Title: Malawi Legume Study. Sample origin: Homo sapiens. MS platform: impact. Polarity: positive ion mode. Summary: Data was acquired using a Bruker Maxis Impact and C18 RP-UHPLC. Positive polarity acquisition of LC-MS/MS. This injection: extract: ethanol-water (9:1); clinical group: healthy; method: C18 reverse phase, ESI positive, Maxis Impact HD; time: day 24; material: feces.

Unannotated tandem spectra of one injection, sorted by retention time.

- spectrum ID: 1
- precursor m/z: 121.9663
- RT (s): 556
121.9631(100)
103.9558(10)
95.0575(10)
END

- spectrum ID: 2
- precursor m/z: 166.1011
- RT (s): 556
166.0972(86)
149.1031(3)
148.0867(9)
125.0834(5)
125.0454(3)
124.0860(100)
123.0907(5)
107.0570(6)
END

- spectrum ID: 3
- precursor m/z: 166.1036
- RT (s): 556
149.0925(4)
148.0849(7)
125.0718(10)
124.0866(100)
END

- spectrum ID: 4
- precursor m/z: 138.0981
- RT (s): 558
120.0539(49)
119.0619(67)
82.0433(100)
END

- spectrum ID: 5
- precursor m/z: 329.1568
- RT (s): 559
329.1578(100)
263.9596(9)
255.1302(14)
252.8755(8)
213.0686(9)
208.1241(10)
207.1317(28)
205.8613(8)
158.9664(23)
155.0178(8)
149.0515(10)
148.0078(11)
124.0869(9)
124.0618(10)
98.9843(7)
90.9753(21)
89.0556(9)
83.0612(8)
END

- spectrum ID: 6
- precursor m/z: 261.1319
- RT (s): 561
261.1310(100)
259.1114(11)
218.1323(6)
217.1519(5)
205.0443(7)
191.9991(6)
191.9050(7)
173.0257(6)
150.1576(5)
149.0827(6)
147.9605(5)
136.0879(10)
126.0302(6)
125.9379(8)
125.0367(6)
91.9789(6)
90.9757(30)
82.0696(8)
END

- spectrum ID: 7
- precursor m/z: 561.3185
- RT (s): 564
561.3239(90)
559.5217(78)
559.3813(100)
515.3293(9)
493.0018(8)
435.3225(9)
354.8925(9)
349.9492(9)
310.3097(13)
295.9006(11)
264.2733(8)
237.0750(8)
226.9538(20)
191.0673(8)
188.9810(7)
158.9630(21)
119.0622(9)
90.9700(18)
END

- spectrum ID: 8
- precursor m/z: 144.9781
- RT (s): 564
144.9816(20)
131.9610(13)
123.9652(7)
121.9659(100)
END

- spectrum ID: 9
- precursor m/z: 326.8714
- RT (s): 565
325.2681(5)
325.2052(14)
286.3072(6)
237.1417(5)
209.0449(7)
208.1182(7)
191.0615(7)
191.0209(5)
190.9618(5)
190.8980(12)
190.0232(5)
187.1500(7)
164.9262(6)
158.9651(20)
148.9679(5)
90.9761(100)
88.0457(5)
80.9454(4)
END

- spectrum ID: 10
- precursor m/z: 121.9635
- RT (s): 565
122.0959(88)
122.0732(20)
121.9676(100)
121.0790(22)
END

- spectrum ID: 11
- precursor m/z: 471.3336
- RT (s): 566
471.3301(100)
449.2231(7)
358.2402(7)
353.1391(8)
323.9907(12)
312.9192(9)
305.8187(9)
258.9999(16)
234.0403(8)
231.7360(8)
216.9203(9)
200.9525(9)
197.0733(10)
184.8838(8)
158.9625(7)
155.9650(7)
142.9898(9)
135.0011(8)
END

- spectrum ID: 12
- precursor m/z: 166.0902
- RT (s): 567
148.0891(10)
125.0788(14)
124.0863(100)
81.0425(4)
END

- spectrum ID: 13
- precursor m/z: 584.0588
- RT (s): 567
582.3682(100)
582.3242(70)
579.4867(29)
488.2102(37)
467.9332(48)
399.9417(63)
386.9606(43)
368.9530(35)
341.2014(31)
331.9565(36)
277.9421(29)
263.9590(31)
258.0098(32)
235.9618(43)
206.1380(30)
195.9719(57)
159.0168(28)
100.1111(29)
END

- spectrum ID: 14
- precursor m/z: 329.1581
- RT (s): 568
329.1629(100)
327.2166(12)
327.1801(15)
286.1149(7)
283.1555(14)
271.1106(10)
261.0649(8)
242.1590(7)
207.1250(14)
207.0913(9)
190.9710(7)
190.0154(7)
165.0526(11)
158.9615(20)
135.1209(12)
125.0707(7)
105.0008(7)
90.9763(44)
END

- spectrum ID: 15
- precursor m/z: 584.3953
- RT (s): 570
584.3978(99)
582.8694(80)
582.3652(100)
581.3957(13)
581.3380(31)
581.2883(12)
580.9708(12)
578.6962(13)
562.3823(13)
541.0887(13)
467.9227(17)
309.9514(12)
295.8951(15)
263.9686(15)
260.9326(15)
206.1352(14)
158.9670(15)
123.0385(12)
END

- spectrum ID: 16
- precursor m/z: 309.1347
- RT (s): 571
309.1316(100)
307.1837(11)
307.1523(10)
292.1392(8)
263.1620(7)
252.8716(6)
242.0882(6)
221.1143(9)
213.9860(6)
209.1102(5)
208.2196(6)
207.0974(5)
195.9768(7)
189.1126(7)
174.9446(7)
169.0376(16)
162.1037(8)
113.1209(12)
END

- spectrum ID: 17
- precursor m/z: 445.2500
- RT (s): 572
443.3348(100)
443.2247(33)
442.2610(10)
399.2328(23)
331.9512(17)
316.9655(13)
314.1723(12)
304.0423(12)
286.8694(12)
242.0070(15)
228.9651(19)
204.1256(15)
195.9703(15)
184.8893(9)
179.0655(16)
162.0173(12)
158.9645(19)
125.0591(14)
END

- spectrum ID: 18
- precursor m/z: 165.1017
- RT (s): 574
148.0851(9)
147.0906(6)
142.0492(5)
138.1045(5)
124.0866(100)
107.0610(7)
84.0429(6)
81.0398(4)
END

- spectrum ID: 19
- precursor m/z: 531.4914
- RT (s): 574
531.4840(62)
529.3940(9)
436.9380(21)
416.9715(9)
326.9782(11)
255.9935(8)
226.9523(100)
226.9220(12)
224.0985(9)
216.9165(7)
205.1362(9)
195.9726(22)
195.0524(7)
168.0399(12)
164.0631(9)
158.9631(14)
158.8941(9)
90.9750(28)
END

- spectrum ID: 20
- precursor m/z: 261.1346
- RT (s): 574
261.1321(100)
251.9055(5)
236.1053(5)
235.1810(4)
223.1158(5)
220.1402(4)
202.1353(5)
189.0927(3)
160.0969(6)
158.9661(5)
148.0085(4)
126.0294(14)
90.9818(4)
END

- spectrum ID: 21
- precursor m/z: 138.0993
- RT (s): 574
138.1022(100)
122.0840(7)
110.0987(6)
END

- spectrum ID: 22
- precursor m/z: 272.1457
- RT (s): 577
270.3199(24)
270.2769(67)
269.0352(17)
254.2437(12)
232.1247(12)
231.1497(17)
231.1210(23)
230.1369(100)
225.1057(15)
190.0923(14)
172.0901(15)
149.0804(12)
148.0862(28)
136.0988(14)
135.0048(11)
121.1002(12)
103.0109(11)
85.1039(17)
END

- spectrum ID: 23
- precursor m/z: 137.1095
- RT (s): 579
137.1067(100)
110.0687(5)
109.0759(10)
96.0650(8)
95.0572(8)
82.0638(6)
END

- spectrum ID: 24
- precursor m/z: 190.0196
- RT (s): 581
190.0201(8)
175.0860(7)
173.0791(6)
150.1055(6)
149.0815(5)
148.0858(9)
148.0072(11)
147.0150(20)
141.0669(6)
130.0282(10)
126.0779(12)
125.0757(12)
122.0208(12)
110.0444(8)
105.9841(8)
104.9924(9)
104.0079(100)
87.9762(28)
END

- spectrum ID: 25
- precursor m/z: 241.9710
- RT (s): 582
238.8670(33)
223.0039(42)
213.9822(81)
195.9779(56)
185.1029(33)
184.0861(46)
182.0602(75)
174.9373(50)
161.9653(31)
158.0300(33)
123.0778(40)
107.9673(100)
106.9321(33)
90.9803(75)
90.9667(40)
85.1001(46)
END

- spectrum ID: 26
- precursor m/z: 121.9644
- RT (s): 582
122.0959(70)
122.0727(11)
121.9659(100)
121.9343(5)
END

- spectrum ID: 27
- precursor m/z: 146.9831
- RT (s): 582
146.9798(49)
133.9585(15)
123.9643(100)
105.9582(4)
104.0462(5)
87.0175(3)
END

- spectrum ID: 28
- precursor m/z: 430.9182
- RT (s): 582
429.2849(51)
429.2373(16)
428.3051(21)
388.9915(9)
384.9465(8)
383.0776(8)
370.1818(8)
362.9380(15)
362.9066(8)
312.3276(11)
297.1217(9)
295.1081(9)
265.1826(8)
227.9475(10)
226.9518(100)
158.9637(43)
127.1178(8)
90.9772(28)
END

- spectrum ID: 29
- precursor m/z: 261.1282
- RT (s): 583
259.1138(20)
246.1703(26)
202.1579(23)
189.0827(19)
158.9692(16)
134.9888(16)
126.0292(36)
91.9775(18)
90.9763(100)
END

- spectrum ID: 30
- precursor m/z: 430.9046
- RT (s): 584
429.2816(55)
428.3066(35)
296.9485(8)
295.9403(7)
295.8895(7)
281.9134(9)
271.1017(8)
260.9998(9)
250.9879(7)
227.9579(11)
226.9516(100)
226.9045(8)
216.9275(7)
213.9903(9)
187.0687(12)
158.9658(22)
151.0083(8)
90.9756(19)
END

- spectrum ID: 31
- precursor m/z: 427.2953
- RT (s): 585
425.3608(31)
425.2335(50)
425.2186(49)
424.4459(41)
310.2141(30)
289.9811(27)
276.9510(27)
258.9766(33)
235.9653(33)
226.9551(65)
226.9220(29)
181.1202(39)
169.0307(24)
158.9588(70)
139.1097(26)
104.0076(27)
90.9777(100)
84.0188(26)
END

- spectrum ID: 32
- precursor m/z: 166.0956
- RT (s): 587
166.0979(100)
148.0883(9)
125.0710(10)
124.0861(72)
107.0596(3)
END

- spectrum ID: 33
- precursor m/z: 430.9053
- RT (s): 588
429.3680(7)
429.2756(54)
429.1545(14)
428.3133(25)
428.2799(12)
361.2371(8)
316.9610(8)
315.1368(9)
295.8947(11)
292.9582(7)
237.9583(11)
226.9522(100)
226.8996(8)
216.9192(11)
158.9881(8)
158.9643(20)
115.0752(17)
90.9760(17)
END

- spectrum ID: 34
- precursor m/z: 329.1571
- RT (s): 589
329.1569(100)
327.1754(9)
283.1468(9)
261.1084(7)
255.1232(13)
210.9925(8)
207.1217(26)
190.0972(5)
183.0580(6)
165.1183(6)
162.9980(8)
149.0557(13)
137.0614(6)
132.9977(5)
105.0034(6)
91.9792(10)
90.9748(27)
87.9750(5)
END

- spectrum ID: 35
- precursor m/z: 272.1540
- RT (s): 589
270.2741(27)
231.1441(42)
231.1258(19)
230.1382(100)
227.9841(9)
203.0668(13)
189.0464(9)
184.8895(12)
172.0863(13)
150.0911(9)
149.0648(6)
148.0784(7)
135.0034(14)
125.0843(6)
124.0903(11)
95.0163(8)
END

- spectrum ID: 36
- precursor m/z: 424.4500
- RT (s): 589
424.4491(100)
422.3294(12)
422.2798(13)
422.2446(15)
377.9503(16)
367.3427(15)
313.1687(15)
286.9924(13)
253.9650(14)
218.9269(16)
207.0353(16)
183.0647(14)
170.0299(26)
157.1192(16)
135.0004(16)
134.9820(13)
133.0824(15)
80.9480(15)
END

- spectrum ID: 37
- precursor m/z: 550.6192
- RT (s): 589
550.6266(100)
547.3593(6)
505.0927(6)
482.9998(5)
442.8543(6)
345.7211(4)
337.0265(6)
326.9446(5)
298.3656(4)
296.2635(6)
290.9423(4)
263.9110(4)
226.9542(7)
216.9209(5)
205.1249(4)
181.0759(5)
91.0533(4)
87.0412(11)
END

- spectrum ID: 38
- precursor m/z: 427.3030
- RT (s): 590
427.3052(100)
425.2868(7)
425.1828(14)
403.2114(10)
365.1834(6)
360.9586(7)
295.1554(12)
261.1411(6)
243.9418(6)
230.0836(9)
226.9494(32)
205.1809(6)
190.0322(7)
182.0877(9)
173.1711(7)
158.9623(12)
122.0708(8)
90.9755(22)
END

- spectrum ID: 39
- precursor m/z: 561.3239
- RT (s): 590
561.3236(80)
559.5159(100)
559.3810(99)
559.3314(14)
559.2654(8)
546.5289(17)
546.4911(7)
431.8614(7)
337.1105(7)
295.8879(7)
282.2825(10)
264.2661(8)
226.9524(25)
223.9664(7)
170.0309(12)
158.9634(17)
101.0701(12)
90.9749(8)
END

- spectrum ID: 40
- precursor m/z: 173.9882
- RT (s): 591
147.1047(71)
145.1050(71)
143.0525(100)
139.0747(57)
135.0919(63)
131.0812(83)
END

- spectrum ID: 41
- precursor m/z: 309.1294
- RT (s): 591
309.1340(100)
307.2172(6)
307.1468(25)
307.0596(7)
268.1685(5)
252.1295(5)
249.1751(5)
243.1470(7)
240.9334(6)
221.1075(6)
216.1062(6)
174.9994(9)
171.0515(5)
169.0290(6)
160.1147(6)
135.0338(5)
124.0454(6)
90.9826(6)
END

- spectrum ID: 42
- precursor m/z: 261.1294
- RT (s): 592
261.1295(100)
259.1140(6)
245.1054(9)
233.1186(9)
233.0728(7)
220.2035(5)
218.1417(7)
191.1171(5)
179.1103(5)
151.0892(5)
144.0528(8)
137.0569(7)
126.0267(22)
110.1045(7)
91.9753(8)
90.9762(5)
86.9919(9)
END

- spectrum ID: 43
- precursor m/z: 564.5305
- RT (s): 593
562.3348(40)
561.5215(26)
561.3983(15)
561.3255(100)
561.2492(20)
548.5322(14)
547.5342(55)
546.5223(81)
430.9173(24)
362.9250(25)
310.3073(25)
293.1479(16)
282.2795(20)
265.2756(14)
264.2681(72)
226.9519(90)
158.9664(25)
90.9746(18)
END

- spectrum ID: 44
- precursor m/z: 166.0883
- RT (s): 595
148.0850(3)
125.0844(8)
124.0867(100)
107.0621(5)
83.0602(4)
80.9464(3)
END

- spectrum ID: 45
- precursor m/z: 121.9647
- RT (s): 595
121.9673(100)
83.0588(13)
END

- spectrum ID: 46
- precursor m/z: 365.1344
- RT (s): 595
365.1381(100)
363.1745(20)
323.2513(4)
321.9246(4)
299.1701(7)
297.0362(5)
295.1369(5)
293.1360(5)
278.9160(5)
251.0877(5)
228.9604(6)
227.9515(5)
226.9505(37)
181.0818(4)
158.9658(45)
104.0113(5)
91.9846(6)
90.9753(36)
END

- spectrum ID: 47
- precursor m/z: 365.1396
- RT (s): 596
365.1365(100)
363.2422(7)
363.1726(9)
322.9875(7)
298.9769(12)
259.1192(5)
233.0191(6)
226.9535(47)
226.9010(5)
216.9249(7)
187.1085(5)
170.0097(5)
168.0393(6)
162.9996(7)
162.0449(5)
158.9642(40)
137.0571(9)
90.9752(64)
END

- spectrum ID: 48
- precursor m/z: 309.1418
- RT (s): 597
307.1425(98)
282.2285(47)
270.2827(100)
268.1346(67)
263.9742(55)
254.1139(73)
251.0872(67)
242.1072(45)
241.9987(47)
240.9757(59)
215.0072(43)
213.9715(45)
195.9777(84)
174.0447(57)
173.9872(67)
156.1738(45)
133.0928(43)
82.9393(61)
END

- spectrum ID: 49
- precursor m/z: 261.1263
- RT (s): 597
195.9716(20)
193.0582(25)
191.0121(11)
189.0804(19)
188.0694(14)
161.0910(11)
158.9635(19)
153.1000(17)
147.0795(16)
138.0535(13)
136.0462(17)
126.0274(98)
96.0659(17)
90.9751(100)
END

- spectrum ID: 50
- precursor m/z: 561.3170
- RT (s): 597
561.3209(100)
559.5157(100)
559.4406(10)
559.3835(60)
559.3204(12)
538.3531(7)
516.3221(8)
515.3259(17)
356.9928(8)
310.2985(8)
295.8908(8)
246.1769(9)
243.9415(8)
226.9521(23)
199.8804(7)
158.9609(9)
142.0360(7)
122.0338(7)
END

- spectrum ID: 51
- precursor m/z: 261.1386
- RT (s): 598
242.1668(14)
227.0953(13)
203.0940(10)
199.2329(24)
132.0832(11)
126.0258(100)
124.0873(12)
90.9765(29)
88.9999(15)
END

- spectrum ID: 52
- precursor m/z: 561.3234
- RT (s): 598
561.3199(100)
559.5217(50)
559.3794(89)
559.2954(13)
536.8416(8)
516.3252(7)
515.3199(14)
406.3318(6)
404.7494(8)
359.1746(7)
326.8768(7)
282.2770(7)
207.0243(6)
191.0144(8)
171.9969(6)
152.9676(7)
107.9666(6)
90.9747(6)
END

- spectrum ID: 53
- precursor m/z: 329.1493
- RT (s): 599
327.1763(16)
327.1461(18)
267.1686(16)
263.9709(19)
261.1470(18)
243.0858(17)
200.0071(16)
195.9726(20)
192.0249(16)
172.0109(16)
158.9624(36)
125.0205(14)
120.0780(15)
105.0080(21)
97.0618(19)
91.0521(15)
90.9770(100)
87.9764(14)
END

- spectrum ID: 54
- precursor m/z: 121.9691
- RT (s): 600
122.0970(100)
122.0716(12)
121.9670(97)
121.0735(7)
END

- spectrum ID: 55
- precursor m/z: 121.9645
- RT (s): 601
121.9657(100)
95.0568(7)
END

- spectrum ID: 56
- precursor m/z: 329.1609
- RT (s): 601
329.1562(100)
327.1497(5)
293.1096(4)
275.1500(4)
261.0662(5)
247.1238(8)
238.1146(6)
231.9923(4)
193.0428(9)
180.9594(5)
166.1197(4)
158.9582(15)
148.0148(7)
147.0392(4)
136.0754(6)
105.0008(4)
91.0568(8)
90.9740(31)
END

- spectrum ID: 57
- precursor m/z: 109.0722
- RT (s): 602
109.0759(100)
94.0671(6)
END

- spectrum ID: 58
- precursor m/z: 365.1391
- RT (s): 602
365.1376(100)
363.1769(15)
363.1347(7)
305.2216(5)
300.0831(4)
253.9275(7)
252.8765(5)
247.1289(4)
236.1216(5)
228.9989(5)
226.9463(18)
209.0519(7)
193.0488(5)
192.7908(7)
162.9993(7)
158.9647(28)
123.0429(5)
90.9748(41)
END

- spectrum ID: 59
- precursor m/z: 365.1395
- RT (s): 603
365.1360(100)
363.1810(6)
298.0154(6)
296.8822(5)
295.1577(5)
263.0521(6)
240.1212(6)
227.9587(6)
226.9516(24)
223.0974(5)
212.0372(7)
207.0978(5)
185.0770(5)
179.0722(7)
162.9987(11)
158.9671(60)
105.0053(9)
90.9761(51)
END

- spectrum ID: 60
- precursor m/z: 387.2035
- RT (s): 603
387.2004(100)
385.2896(7)
385.2497(37)
385.1406(11)
375.3456(8)
342.1909(12)
341.1882(10)
320.9570(7)
256.1032(6)
219.1362(6)
216.9254(8)
191.0096(11)
181.0868(7)
172.9953(5)
169.0335(14)
168.0384(11)
148.0118(8)
90.9720(6)
END

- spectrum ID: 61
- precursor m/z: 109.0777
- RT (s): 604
109.0759(100)
105.3002(9)
82.0642(7)
END

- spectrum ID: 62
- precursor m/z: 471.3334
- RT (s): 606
471.3308(100)
469.3148(12)
469.2433(10)
469.1950(7)
468.2710(5)
401.1664(5)
336.9875(7)
319.2651(6)
306.0105(5)
299.0068(7)
280.1714(7)
270.9774(9)
240.0787(6)
218.9224(6)
213.9296(6)
200.9623(5)
191.0100(7)
88.9831(5)
END

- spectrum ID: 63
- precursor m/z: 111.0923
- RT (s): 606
111.0914(100)
96.0661(7)
END

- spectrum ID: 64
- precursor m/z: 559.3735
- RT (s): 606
559.3800(100)
557.5201(8)
557.3713(11)
556.4504(6)
515.3253(9)
457.2782(13)
414.9570(6)
340.1149(8)
290.9257(6)
256.1357(6)
233.0284(11)
226.9535(6)
207.1297(7)
198.1169(6)
191.0166(6)
153.0479(8)
88.0455(6)
80.9475(6)
END

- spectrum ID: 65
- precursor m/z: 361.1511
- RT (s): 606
361.1519(34)
359.2276(14)
300.1406(6)
295.0168(5)
290.9783(8)
226.9540(33)
226.9287(12)
222.9751(15)
195.9699(7)
191.0128(6)
190.8976(5)
158.9642(53)
137.0585(5)
127.0542(9)
104.0093(9)
90.9769(100)
END

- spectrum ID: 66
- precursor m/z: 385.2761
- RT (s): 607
383.3044(76)
383.2751(100)
383.2342(54)
341.1966(82)
337.0824(37)
251.1151(38)
216.9287(38)
190.0165(61)
177.0893(36)
148.0042(43)
132.9908(70)
123.0446(39)
104.0122(55)
95.0812(42)
95.0662(37)
90.9750(36)
88.0476(36)
80.9465(79)
END

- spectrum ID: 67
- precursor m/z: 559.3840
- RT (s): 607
559.3815(100)
557.2617(7)
521.1026(9)
515.3138(12)
429.0171(6)
422.9962(7)
361.9567(6)
337.1640(6)
239.1270(7)
237.0676(6)
226.9510(14)
184.1500(6)
165.1270(7)
158.9668(7)
148.0072(6)
114.9092(7)
109.1036(6)
87.0438(9)
END

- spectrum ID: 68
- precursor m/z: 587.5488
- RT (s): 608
587.5486(100)
585.4855(8)
585.4486(11)
496.9014(6)
494.8961(9)
426.9093(7)
417.9908(8)
399.2131(7)
319.1931(6)
264.9517(6)
263.9619(6)
235.9671(7)
233.0236(8)
226.9485(7)
213.9805(10)
195.9738(11)
144.9988(6)
90.9759(14)
END

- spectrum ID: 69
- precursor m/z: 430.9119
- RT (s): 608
429.2837(30)
429.2350(7)
428.3087(25)
364.9985(7)
363.1831(7)
295.1262(7)
235.0077(7)
226.9512(100)
216.0438(7)
213.0007(13)
191.0160(12)
171.0342(6)
163.1151(9)
158.9653(24)
133.0205(6)
101.0666(5)
95.0459(6)
90.9751(22)
END

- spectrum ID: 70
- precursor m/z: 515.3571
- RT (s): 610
515.3560(100)
513.5049(11)
459.2253(9)
426.2524(9)
411.0742(11)
399.9233(9)
387.2077(8)
343.0508(9)
333.2755(8)
233.0186(9)
195.9755(10)
167.0040(9)
158.9623(12)
156.9478(9)
154.9946(8)
103.0118(9)
90.9773(8)
87.0464(8)
END

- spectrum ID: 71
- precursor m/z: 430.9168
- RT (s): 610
429.2811(29)
429.2505(11)
428.3009(26)
311.2963(6)
305.1717(8)
301.1111(7)
295.8994(10)
235.0348(7)
227.9533(6)
226.9512(100)
209.0764(6)
206.0946(9)
194.0922(6)
191.0325(6)
158.9615(23)
104.0051(7)
90.9765(22)
80.9492(7)
END

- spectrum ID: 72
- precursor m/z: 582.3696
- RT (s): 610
582.3629(100)
579.8820(16)
579.7023(11)
535.9069(21)
467.9195(16)
399.9319(41)
368.9526(11)
353.9393(11)
331.9477(27)
317.8737(11)
311.1543(13)
263.9480(12)
233.0204(12)
226.9473(14)
181.0876(17)
138.0598(10)
90.9770(13)
87.0406(14)
END

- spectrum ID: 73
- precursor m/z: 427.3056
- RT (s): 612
427.3020(100)
425.2106(11)
412.3422(9)
383.1185(7)
358.9519(9)
356.2903(9)
295.1547(13)
295.0729(7)
283.0527(7)
227.9425(6)
226.9542(34)
211.0647(6)
197.0846(7)
196.1096(6)
191.0129(7)
189.9934(8)
165.0921(11)
90.9741(19)
END

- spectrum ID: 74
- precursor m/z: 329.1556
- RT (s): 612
329.1588(100)
312.3159(9)
284.1543(8)
283.1541(11)
263.9830(8)
259.1317(7)
238.8715(11)
237.1451(8)
230.1361(8)
214.0794(9)
207.1247(12)
197.0743(7)
193.0682(8)
165.1136(8)
158.9704(29)
148.0884(7)
147.9807(9)
90.9793(19)
END
